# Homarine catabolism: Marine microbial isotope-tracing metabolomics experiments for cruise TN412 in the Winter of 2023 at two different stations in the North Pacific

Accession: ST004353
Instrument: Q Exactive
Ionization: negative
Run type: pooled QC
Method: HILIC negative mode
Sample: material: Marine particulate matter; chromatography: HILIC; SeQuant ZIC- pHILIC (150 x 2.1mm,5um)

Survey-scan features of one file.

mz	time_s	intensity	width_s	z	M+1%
114.935	288	9.8e4	7	-	-
184.007	288	5.5e4	146	-	-
133.032	288	2.8e4	5	-	-
101.980	289	3.3e4	6	-	-
212.876	290	4.5e4	77	-	-
325.185	290	3.3e4	17	-	-
312.012	291	7.2e4	73	-	-
154.087	291	6.7e4	146	-	-
214.080	292	1.6e5	28	-	-
272.019	292	5.3e4	43	-	-
221.155	292	4.7e4	15	-	-
112.984	292	4.2e4	98	-	-
250.037	292	3.3e4	7	-	-
227.202	292	3.1e4	7	-	-
506.833	292	2.8e4	6	-	-
72.008	293	3.1e4	9	-	-
61.004	294	6.4e4	14	-	-
206.163	296	3.8e4	8	-	-
103.998	297	5.6e4	94	-	-
212.018	297	5.4e4	30	-	-
293.176	297	6.5e4	44	-	-
155.001	300	9.7e4	17	-	-
417.976	300	3.1e4	4	-	-
115.039	301	1.2e5	20	-	-
114.935	301	1.1e5	13	-	-
222.970	301	4.0e4	25	-	-
101.980	301	3.3e4	30	-	-
101.023	301	2.7e4	18	-	-
239.113	302	2.8e4	10	-	-
204.913	303	3.0e4	11	-	-
124.033	303	2.7e4	6	-	-
78.918	304	4.1e4	7	-	-
124.078	304	2.9e4	12	-	-
109.040	305	1.3e5	4	-	-
100.985	306	2.6e5	41	-	-
87.008	306	8.2e4	26	-	-
139.006	306	3.6e4	7	-	-
80.916	306	3.3e4	18	-	-
221.154	307	3.2e4	9	-	-
227.202	308	4.5e4	10	-	-
